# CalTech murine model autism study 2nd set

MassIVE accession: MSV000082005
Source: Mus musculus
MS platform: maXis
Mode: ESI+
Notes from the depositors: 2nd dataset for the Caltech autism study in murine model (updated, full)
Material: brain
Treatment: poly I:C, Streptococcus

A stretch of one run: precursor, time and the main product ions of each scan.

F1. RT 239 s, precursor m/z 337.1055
m/z 80.9437, 3 | 125.1325, 8 | 136.0635, 6 | 166.0653, 4 | 174.9519, 5 | 174.9907, 6 | 179.0892, 6 | 184.9268, 5 | 184.9893, 5 | 195.1340, 5 | 201.0252, 7 | 201.9827, 6 | 219.0161, 5 | 239.2343, 5 | 240.1010, 5 | 244.9557, 8 | 246.1634, 8 | 247.0600, 4 | 249.9713, 3 | 256.0002, 8 | 271.1045, 5 | 273.2211, 6 | 275.9232, 8 | 277.0884, 3 | 279.2360, 5 | 294.1699, 11 | 295.9846, 4 | 301.0815, 3 | 312.9866, 6 | 320.2334, 5 | 330.8689, 5 | 335.0920, 8 | 335.1851, 6 | 335.2213, 14 | 337.1049, 100.

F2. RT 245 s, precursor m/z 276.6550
m/z 85.1037, 64 | 86.1089, 46 | 106.0688, 50 | 130.9979, 50 | 132.9607, 28 | 136.9220, 34 | 144.9312, 44 | 158.0428, 100 | 179.0846, 62 | 184.0768, 44 | 191.9867, 52 | 198.9701, 40 | 203.1466, 60 | 214.9296, 46 | 219.0648, 22 | 228.9706, 36 | 234.0253, 46 | 244.0345, 58 | 256.0027, 48 | 258.2425, 34 | 267.8299, 58 | 268.1487, 96 | 275.0912, 40.

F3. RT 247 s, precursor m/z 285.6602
m/z 86.0970, 80 | 100.0620, 33 | 118.9288, 49 | 139.0358, 34 | 146.0946, 56 | 154.9420, 33 | 166.8709, 28 | 167.0488, 49 | 180.9667, 20 | 184.0693, 41 | 190.9596, 38 | 227.0145, 44 | 228.9774, 100 | 232.1744, 26 | 241.2348, 51 | 242.1825, 51 | 243.2856, 51 | 244.2639, 75 | 246.9964, 26 | 248.0011, 54 | 251.0809, 51 | 252.0332, 28 | 259.1357, 41 | 266.7520, 44 | 268.1694, 33 | 270.0421, 43 | 270.1872, 62 | 271.1900, 36 | 276.7598, 51 | 277.1541, 48 | 277.2467, 23.

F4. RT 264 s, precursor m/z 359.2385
m/z 76.0149, 7 | 82.0299, 4 | 87.0263, 4 | 95.0822, 5 | 101.0405, 6 | 105.0220, 4 | 109.1007, 6 | 112.0429, 5 | 113.0598, 7 | 132.0495, 5 | 138.0927, 4 | 151.1489, 5 | 189.0122, 6 | 193.0197, 7 | 198.2243, 16 | 200.9771, 5 | 239.1826, 4 | 256.1857, 7 | 256.2265, 30 | 257.2269, 9 | 263.1377, 5 | 266.1519, 7 | 269.9597, 4 | 280.9082, 4 | 290.1635, 11 | 297.1814, 4 | 299.1319, 5 | 305.1584, 10 | 313.0157, 6 | 315.2011, 4 | 335.0852, 5 | 339.9561, 7 | 342.2492, 9 | 355.9929, 4 | 357.1613, 6 | 359.2386, 100.

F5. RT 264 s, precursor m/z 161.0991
m/z 103.0381, 6 | 129.0659, 7 | 141.9607, 4 | 161.0986, 100.

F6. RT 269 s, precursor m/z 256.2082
m/z 105.0319, 5 | 107.0853, 6 | 121.0839, 6 | 130.0641, 6 | 132.0794, 7 | 135.1160, 7 | 136.1138, 8 | 140.0705, 7 | 147.0016, 9 | 163.9728, 9 | 166.0675, 6 | 172.0672, 5 | 173.0158, 7 | 179.2022, 8 | 192.1525, 6 | 193.0047, 6 | 196.1165, 10 | 196.9656, 8 | 198.1303, 16 | 200.1430, 5 | 211.0090, 12 | 211.1375, 5 | 212.1429, 11 | 213.1454, 7 | 214.1568, 6 | 215.1625, 5 | 226.1654, 12 | 227.1767, 6 | 228.9088, 5 | 228.9960, 6 | 256.2115, 100.

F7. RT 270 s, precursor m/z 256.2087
m/z 106.0680, 7 | 114.9537, 5 | 121.0786, 5 | 132.0832, 4 | 134.0970, 9 | 135.1140, 5 | 149.0121, 6 | 157.0106, 4 | 168.0828, 6 | 172.1168, 4 | 183.1031, 5 | 195.1046, 8 | 195.1387, 6 | 198.1391, 8 | 200.1410, 5 | 201.0150, 3 | 212.1558, 5 | 212.2269, 2 | 214.1652, 6 | 214.9985, 4 | 221.0328, 4 | 223.1685, 8 | 225.1117, 6 | 226.1720, 7 | 227.1445, 7 | 227.1752, 6 | 227.9403, 6 | 228.1680, 6 | 254.2718, 3 | 256.2087, 100.

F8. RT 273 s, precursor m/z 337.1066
m/z 107.0886, 7 | 137.0625, 5 | 141.8733, 5 | 149.0139, 5 | 165.0509, 7 | 170.9785, 9 | 179.1117, 12 | 192.9633, 10 | 195.1451, 8 | 197.9400, 9 | 198.9268, 6 | 207.0378, 7 | 216.9215, 8 | 260.9879, 8 | 271.2088, 10 | 277.1771, 6 | 281.9877, 6 | 285.2268, 8 | 291.0506, 13 | 295.0279, 11 | 295.2238, 7 | 311.9934, 3 | 316.9029, 6 | 323.2257, 8 | 337.1052, 100.

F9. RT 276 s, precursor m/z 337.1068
m/z 95.0819, 9 | 115.0422, 6 | 118.8629, 13 | 142.0193, 8 | 149.0151, 7 | 154.9363, 6 | 179.0937, 8 | 199.0626, 7 | 208.1254, 7 | 221.1144, 15 | 237.1643, 9 | 249.1960, 9 | 255.9953, 9 | 266.9274, 8 | 282.9839, 5 | 293.9556, 5 | 294.9744, 5 | 306.2512, 3 | 306.8347, 4 | 321.7970, 6 | 323.2687, 6 | 337.1050, 100.

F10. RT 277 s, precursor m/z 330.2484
m/z 83.0845, 5 | 88.0780, 11 | 89.0508, 8 | 105.0466, 6 | 106.0885, 12 | 109.1054, 5 | 111.1171, 5 | 116.0631, 6 | 122.0292, 6 | 132.0061, 6 | 135.0773, 5 | 149.0627, 11 | 150.9499, 8 | 184.9902, 7 | 193.1004, 8 | 199.0365, 6 | 205.0861, 7 | 235.1559, 6 | 240.0135, 6 | 241.1965, 16 | 244.8790, 6 | 248.9062, 7 | 253.1950, 6 | 255.2101, 5 | 257.0287, 16 | 265.9080, 5 | 267.0490, 8 | 275.0197, 5 | 282.3222, 8 | 284.2353, 14 | 288.1639, 8 | 294.1623, 5 | 306.0782, 5 | 308.9894, 7 | 315.1945, 6 | 330.2462, 100.

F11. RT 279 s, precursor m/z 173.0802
m/z 84.0585, 17 | 122.0258, 9 | 126.0175, 10 | 128.0543, 10 | 130.9810, 11 | 132.0070, 11 | 134.9969, 9 | 137.9650, 10 | 149.0114, 12 | 149.9360, 5 | 151.9421, 10 | 151.9892, 6 | 152.9808, 8 | 154.0360, 14 | 155.9765, 9 | 167.9517, 7 | 173.0801, 100.

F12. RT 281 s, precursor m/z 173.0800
m/z 113.9414, 5 | 126.0279, 8 | 130.9915, 6 | 132.0058, 8 | 133.9275, 6 | 137.0129, 5 | 144.0830, 4 | 150.0166, 14 | 167.9904, 8 | 168.9865, 10 | 169.9522, 6 | 173.0819, 100.

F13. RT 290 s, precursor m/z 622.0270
m/z 95.0581, 3 | 169.9898, 2 | 197.1328, 2 | 225.9223, 2 | 232.9817, 2 | 245.9400, 5 | 246.9255, 3 | 265.0119, 3 | 274.9330, 3 | 278.9362, 3 | 283.0243, 3 | 287.9480, 5 | 288.9348, 2 | 290.9269, 2 | 333.7941, 2 | 341.3062, 6 | 347.9740, 2 | 353.9590, 2 | 357.0794, 2 | 374.9623, 3 | 393.9717, 3 | 413.9814, 4 | 421.7368, 2 | 424.2742, 2 | 438.0454, 2 | 455.9811, 4 | 475.9872, 3 | 478.9852, 3 | 481.2375, 2 | 482.2648, 3 | 540.0122, 5 | 558.0112, 2 | 604.3450, 2 | 618.4196, 3 | 619.2639, 2 | 622.0302, 100.

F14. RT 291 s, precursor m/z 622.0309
m/z 101.0717, 3 | 197.0535, 4 | 211.9615, 3 | 227.9325, 4 | 245.1009, 4 | 245.9359, 4 | 265.0055, 5 | 267.2914, 3 | 274.0937, 4 | 283.0218, 11 | 294.9078, 4 | 308.0305, 4 | 309.9584, 4 | 311.9486, 4 | 319.1764, 4 | 331.9477, 4 | 332.9431, 4 | 341.3107, 15 | 342.3172, 6 | 357.0529, 3 | 393.9718, 5 | 413.9745, 5 | 421.2695, 3 | 443.2528, 7 | 444.2527, 5 | 448.1180, 4 | 449.9159, 4 | 457.8223, 4 | 461.1613, 3 | 461.2617, 6 | 468.7382, 4 | 477.9895, 4 | 540.0026, 5 | 541.0128, 3 | 583.3186, 4 | 622.0280, 100.

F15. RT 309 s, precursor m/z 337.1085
m/z 121.1079, 12 | 151.0982, 10 | 237.0852, 10 | 258.9212, 7 | 275.2162, 10 | 276.1529, 9 | 280.9812, 9 | 319.2049, 5 | 319.2421, 5 | 329.9410, 7 | 335.2524, 21 | 337.1060, 100.

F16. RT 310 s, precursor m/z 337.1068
m/z 151.0981, 10 | 155.0132, 9 | 158.9922, 8 | 179.0229, 7 | 185.1331, 7 | 191.1814, 7 | 192.0739, 11 | 207.0276, 4 | 207.1131, 4 | 218.7890, 6 | 220.9651, 9 | 230.2320, 3 | 238.9247, 6 | 239.0238, 7 | 255.0508, 12 | 270.0564, 8 | 272.0377, 7 | 277.1707, 8 | 282.8910, 6 | 289.1261, 11 | 295.1938, 8 | 297.0075, 6 | 302.2207, 10 | 312.0879, 6 | 312.1993, 6 | 329.0953, 7 | 335.1976, 10 | 337.1056, 100.

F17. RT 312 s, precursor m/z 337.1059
m/z 75.0421, 10 | 80.9484, 8 | 131.0039, 10 | 135.0067, 10 | 168.0129, 9 | 183.9699, 11 | 205.0954, 14 | 222.0992, 8 | 232.9707, 13 | 236.9720, 8 | 264.9032, 6 | 286.9669, 8 | 294.1908, 8 | 295.1536, 8 | 302.0701, 8 | 306.0830, 8 | 307.1436, 11 | 311.1893, 8 | 319.3004, 11 | 324.2057, 7 | 327.2774, 5 | 337.1064, 100.

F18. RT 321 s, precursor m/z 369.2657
m/z 82.9427, 9 | 95.0839, 15 | 106.0525, 39 | 109.1018, 16 | 118.0782, 10 | 119.0554, 14 | 135.0784, 13 | 161.1329, 10 | 163.1147, 11 | 165.1280, 11 | 207.1465, 18 | 212.1207, 11 | 235.1447, 9 | 241.9340, 11 | 255.9709, 9 | 265.2378, 8 | 273.1895, 30 | 276.0302, 9 | 282.9031, 10 | 287.2078, 22 | 287.9620, 12 | 291.2405, 9 | 295.1696, 10 | 301.2227, 11 | 305.6945, 18 | 309.2828, 100 | 310.2725, 27 | 319.2526, 11 | 320.2501, 8 | 323.9588, 8 | 327.1924, 9 | 337.2372, 16 | 342.9719, 8 | 346.8265, 11 | 367.2276, 9 | 367.2907, 10.

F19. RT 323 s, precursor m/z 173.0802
m/z 116.9989, 12 | 133.9181, 11 | 149.9411, 7 | 150.0067, 20 | 154.0624, 11 | 155.9732, 10 | 173.0796, 100.

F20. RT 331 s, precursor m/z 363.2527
m/z 98.9537, 6 | 112.0871, 9 | 139.1537, 4 | 161.0600, 5 | 162.9950, 4 | 220.9664, 5 | 229.9712, 9 | 233.9703, 8 | 244.9201, 9 | 248.9602, 7 | 256.9010, 5 | 269.2806, 9 | 281.2234, 5 | 297.0579, 6 | 316.6613, 5 | 325.9546, 10 | 340.0154, 6 | 342.1227, 5 | 347.2924, 7 | 359.0141, 9 | 361.3321, 6 | 363.2504, 100.

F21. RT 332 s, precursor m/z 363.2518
m/z 95.0865, 18 | 126.8507, 11 | 127.1702, 9 | 143.8362, 13 | 183.0220, 8 | 184.0717, 11 | 188.9314, 5 | 201.9866, 15 | 203.0638, 18 | 211.9674, 5 | 269.0794, 12 | 274.1233, 18 | 292.1161, 15 | 297.9757, 11 | 300.2894, 14 | 301.1393, 12 | 304.9101, 9 | 305.1625, 9 | 308.8890, 5 | 318.0269, 14 | 322.2778, 12 | 323.2257, 7 | 329.1942, 7 | 334.2421, 12 | 337.1984, 9 | 338.9881, 9 | 347.1653, 9 | 353.0671, 12 | 361.0511, 9 | 361.1802, 18 | 363.2495, 100.

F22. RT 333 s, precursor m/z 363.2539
m/z 135.0265, 8 | 136.9337, 11 | 143.0876, 7 | 149.0163, 15 | 157.0651, 14 | 169.9542, 15 | 176.1332, 6 | 184.0749, 12 | 202.8964, 15 | 219.0255, 11 | 227.1430, 15 | 230.9755, 14 | 246.9974, 14 | 255.2347, 10 | 257.0146, 21 | 262.2561, 6 | 265.0754, 11 | 268.9629, 5 | 290.1963, 9 | 292.9911, 10 | 303.9950, 10 | 306.9976, 9 | 313.8501, 8 | 320.9646, 9 | 321.2335, 9 | 325.2156, 9 | 339.8060, 10 | 342.1999, 7 | 347.1151, 8 | 351.1198, 13 | 361.0905, 17 | 363.2507, 100.

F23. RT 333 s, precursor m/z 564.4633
m/z 88.0733, 4 | 136.0776, 3 | 137.0988, 8 | 175.1161, 10 | 177.1273, 4 | 188.0905, 4 | 270.2813, 20 | 272.8766, 4 | 293.0597, 5 | 321.2052, 9 | 329.3032, 4 | 331.0646, 5 | 343.9040, 5 | 368.1974, 4 | 376.1166, 5 | 382.2683, 5 | 383.2643, 5 | 384.2600, 4 | 392.9633, 3 | 403.7596, 5 | 408.6836, 5 | 427.0067, 6 | 431.1969, 5 | 436.9973, 4 | 452.8026, 9 | 467.5373, 5 | 491.9403, 5 | 496.7596, 4 | 501.1995, 4 | 509.9920, 4 | 519.2621, 5 | 522.0316, 3 | 526.8046, 5 | 532.2404, 5 | 561.6411, 5 | 564.4653, 100.

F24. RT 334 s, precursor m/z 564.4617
m/z 82.9440, 5 | 88.0743, 5 | 91.0517, 4 | 133.0627, 8 | 165.0570, 5 | 175.1141, 10 | 176.9998, 4 | 203.0931, 4 | 218.0309, 5 | 247.1291, 4 | 264.9799, 6 | 270.2822, 20 | 271.2740, 5 | 283.1551, 4 | 321.2109, 12 | 322.1397, 5 | 331.7911, 4 | 364.9644, 6 | 379.6617, 6 | 385.0383, 5 | 415.2845, 5 | 427.2360, 9 | 466.2556, 4 | 478.3423, 12 | 491.2454, 5 | 491.5332, 7 | 516.7128, 4 | 520.0242, 5 | 533.1337, 4 | 533.2542, 8 | 536.9891, 4 | 547.4520, 8 | 561.3401, 7 | 561.4100, 5 | 562.3673, 4 | 564.4631, 100.

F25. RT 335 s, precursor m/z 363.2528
m/z 123.0546, 6 | 133.0876, 10 | 147.0980, 9 | 182.9741, 6 | 184.0722, 10 | 198.0551, 6 | 251.0433, 4 | 259.0214, 4 | 263.0345, 4 | 288.0367, 4 | 297.0788, 3 | 310.1505, 6 | 311.1620, 6 | 313.2058, 5 | 314.7221, 3 | 317.2466, 5 | 319.9470, 6 | 321.2463, 5 | 323.0707, 7 | 344.2501, 7 | 354.7627, 8 | 361.1214, 5 | 361.2256, 6 | 361.2718, 11 | 363.2531, 100.

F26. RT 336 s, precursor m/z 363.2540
m/z 105.0465, 12 | 136.0573, 5 | 161.0963, 8 | 193.1122, 10 | 227.2042, 12 | 262.2516, 8 | 266.9514, 6 | 267.1559, 10 | 273.1555, 9 | 276.0165, 11 | 286.9031, 11 | 303.1404, 12 | 320.9786, 11 | 323.0744, 9 | 332.2587, 6 | 336.9179, 16 | 361.1755, 32 | 361.2560, 16 | 363.2513, 100.

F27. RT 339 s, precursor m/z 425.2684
m/z 85.0279, 2 | 86.0982, 4 | 123.0603, 2 | 124.9833, 2 | 132.0772, 2 | 136.0618, 2 | 181.0241, 3 | 195.9730, 3 | 287.1251, 2 | 288.1264, 4 | 310.1162, 4 | 331.2157, 4 | 337.2104, 2 | 343.1886, 2 | 348.9320, 2 | 355.0881, 3 | 356.9922, 2 | 359.2032, 3 | 361.1931, 2 | 367.1630, 2 | 367.2028, 2 | 368.2035, 6 | 370.2393, 3 | 375.2387, 2 | 381.1790, 4 | 385.2812, 3 | 394.2423, 2 | 395.7675, 3 | 399.1933, 3 | 408.8094, 3 | 419.2570, 3 | 422.2587, 3 | 422.7655, 3 | 423.2654, 4 | 425.2667, 100.

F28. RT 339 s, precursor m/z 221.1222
m/z 91.0560, 10 | 94.0734, 7 | 119.0481, 6 | 130.0584, 9 | 131.9819, 11 | 156.9976, 4 | 159.1266, 11 | 167.0191, 12 | 175.0935, 7 | 184.0170, 7 | 221.1222, 100.

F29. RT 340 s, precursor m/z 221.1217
m/z 91.0566, 12 | 100.9889, 10 | 115.0599, 8 | 131.0864, 7 | 132.0959, 11 | 149.0292, 10 | 149.1003, 18 | 153.0144, 13 | 157.0143, 15 | 159.1236, 7 | 162.1068, 8 | 167.0243, 36 | 174.8563, 10 | 175.0873, 14 | 176.0317, 11 | 178.0165, 10 | 182.9237, 8 | 189.1244, 8 | 193.0226, 18 | 193.0460, 8 | 202.1176, 12 | 212.1093, 9 | 215.0592, 9 | 221.1203, 100.

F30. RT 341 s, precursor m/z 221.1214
m/z 79.0556, 15 | 95.0866, 10 | 112.9903, 9 | 117.0693, 9 | 119.0122, 6 | 131.0037, 15 | 147.1170, 6 | 149.0127, 19 | 151.0459, 16 | 156.0393, 6 | 157.0152, 9 | 164.9850, 10 | 167.0234, 10 | 169.0004, 8 | 175.0899, 6 | 181.1051, 8 | 212.1210, 10 | 221.1233, 100.

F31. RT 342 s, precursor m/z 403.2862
m/z 81.0662, 13 | 87.0474, 9 | 143.0876, 15 | 161.0965, 11 | 167.0044, 9 | 169.0975, 14 | 175.1511, 18 | 181.0961, 9 | 184.0738, 20 | 186.1031, 9 | 187.1209, 10 | 187.9929, 11 | 188.0999, 18 | 199.1480, 16 | 209.1350, 17 | 215.1776, 14 | 223.1495, 13 | 227.1512, 13 | 229.2035, 10 | 256.0040, 13 | 292.9869, 10 | 301.1026, 9 | 311.1046, 9 | 311.2078, 9 | 311.2427, 24 | 319.0689, 15 | 333.1509, 11 | 339.0208, 10 | 343.1967, 21 | 354.9834, 11 | 373.8277, 12 | 379.1455, 9 | 384.2821, 11 | 400.7738, 10 | 401.2718, 50 | 403.2852, 100.

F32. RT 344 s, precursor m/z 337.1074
m/z 130.0688, 10 | 150.9766, 9 | 167.1440, 6 | 188.9614, 10 | 192.0132, 5 | 193.9960, 10 | 207.9604, 10 | 224.9648, 9 | 229.9439, 6 | 238.1399, 9 | 246.1086, 8 | 295.1544, 4 | 295.2058, 6 | 297.9773, 7 | 299.2016, 8 | 303.0113, 9 | 319.2963, 6 | 321.1991, 9 | 330.9396, 9 | 335.0995, 8 | 337.1066, 100.

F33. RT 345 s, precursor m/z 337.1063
m/z 121.0983, 8 | 185.0174, 11 | 237.1168, 11 | 239.9604, 11 | 274.1215, 11 | 277.2153, 7 | 281.1467, 9 | 288.2065, 6 | 311.0200, 7 | 335.1704, 8 | 337.1067, 100.

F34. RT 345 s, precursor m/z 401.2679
m/z 85.0273, 2 | 124.9926, 3 | 162.9474, 3 | 163.0164, 2 | 167.0207, 2 | 171.0322, 3 | 173.1310, 2 | 184.0743, 4 | 197.1268, 2 | 201.1304, 2 | 206.9260, 3 | 212.8725, 2 | 214.7740, 3 | 246.1188, 3 | 256.9500, 3 | 262.0214, 3 | 265.0457, 2 | 287.2025, 4 | 301.1538, 2 | 328.2124, 2 | 331.2170, 4 | 339.2240, 9 | 340.2294, 7 | 343.1891, 4 | 345.0336, 3 | 357.2001, 2 | 357.2306, 5 | 358.2249, 2 | 358.2497, 3 | 367.6508, 3 | 376.8582, 3 | 396.3446, 2 | 399.1308, 3 | 399.3070, 11 | 399.7675, 5 | 401.2679, 100.

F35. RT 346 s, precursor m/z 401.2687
m/z 86.0945, 1 | 107.0916, 1 | 135.0805, 1 | 149.1145, 1 | 158.1116, 1 | 183.0714, 1 | 201.1192, 1 | 219.0084, 1 | 254.0977, 1 | 255.1532, 1 | 278.9995, 2 | 316.1749, 1 | 323.2298, 1 | 331.2163, 6 | 337.0065, 2 | 339.2212, 11 | 340.2158, 2 | 343.1977, 2 | 344.1001, 2 | 344.1994, 1 | 347.1472, 2 | 353.1118, 1 | 354.1301, 1 | 355.1531, 1 | 356.2510, 1 | 357.2374, 3 | 359.1356, 1 | 360.2059, 1 | 370.8655, 1 | 378.0025, 1 | 398.3034, 1 | 398.7612, 3 | 399.0424, 1 | 399.2726, 2 | 399.3064, 4 | 401.2679, 100.

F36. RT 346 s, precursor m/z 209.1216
m/z 95.0830, 9 | 104.9855, 12 | 105.0451, 8 | 109.0939, 10 | 129.0700, 6 | 131.0049, 15 | 131.0826, 10 | 135.0798, 12 | 143.0718, 8 | 149.0146, 24 | 159.0350, 6 | 160.9725, 8 | 162.0992, 4 | 167.0226, 8 | 168.9205, 9 | 172.1038, 10 | 175.1117, 7 | 181.1022, 9 | 182.0926, 11 | 187.1534, 9 | 193.0542, 7 | 200.1138, 9 | 201.0158, 5 | 203.0039, 13 | 209.1232, 100.

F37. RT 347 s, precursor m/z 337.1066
m/z 107.0492, 8 | 123.0800, 6 | 152.0608, 8 | 159.0336, 7 | 159.1156, 14 | 167.0267, 8 | 170.8172, 13 | 176.9933, 6 | 184.0937, 8 | 189.1253, 4 | 200.1041, 5 | 209.1278, 7 | 210.9659, 8 | 237.9869, 6 | 239.8143, 21 | 255.0088, 7 | 259.2434, 7 | 284.1500, 5 | 291.0862, 6 | 291.1360, 6 | 317.2609, 6 | 321.2732, 5 | 335.1118, 8 | 335.2137, 8 | 337.1059, 100.

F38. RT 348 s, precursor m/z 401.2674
m/z 86.0977, 3 | 145.1020, 2 | 154.9400, 2 | 173.0927, 1 | 184.0560, 1 | 204.1403, 2 | 209.1226, 2 | 226.1768, 2 | 227.1900, 1 | 229.0709, 2 | 242.9678, 2 | 243.9932, 1 | 269.2295, 1 | 310.8387, 1 | 313.2021, 2 | 321.2047, 1 | 322.2169, 2 | 331.2176, 6 | 332.2174, 2 | 339.2222, 11 | 340.2308, 2 | 347.1888, 3 | 356.2066, 2 | 357.2341, 2 | 358.2322, 2 | 359.2671, 1 | 362.2105, 2 | 379.2117, 1 | 385.0269, 2 | 388.2982, 2 | 389.2669, 2 | 393.2751, 1 | 398.2423, 1 | 398.7609, 3 | 399.3120, 27 | 401.2674, 100.

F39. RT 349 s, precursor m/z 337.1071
m/z 80.9493, 5 | 123.0816, 5 | 194.9608, 5 | 226.9646, 8 | 227.8979, 6 | 243.0162, 10 | 245.2298, 7 | 251.0390, 5 | 263.9792, 6 | 275.1828, 9 | 286.9091, 8 | 308.7951, 4 | 318.1052, 9 | 319.2901, 9 | 335.1586, 4 | 337.1046, 100.

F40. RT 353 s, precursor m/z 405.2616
m/z 79.0062, 5 | 79.0568, 6 | 95.0843, 4 | 109.1020, 5 | 118.9260, 6 | 130.9930, 4 | 154.9418, 7 | 171.1180, 3 | 172.9532, 4 | 172.9914, 6 | 209.1161, 5 | 226.0464, 7 | 242.9914, 5 | 247.2438, 5 | 248.2524, 8 | 256.9409, 5 | 274.0091, 6 | 290.8644, 6 | 331.1373, 4 | 331.2173, 4 | 335.2146, 5 | 337.1023, 7 | 338.9523, 5 | 343.2072, 3 | 349.2347, 5 | 352.1831, 4 | 361.1680, 5 | 361.9233, 5 | 362.1240, 5 | 372.2841, 4 | 386.7678, 8 | 403.7549, 6 | 405.2601, 100.
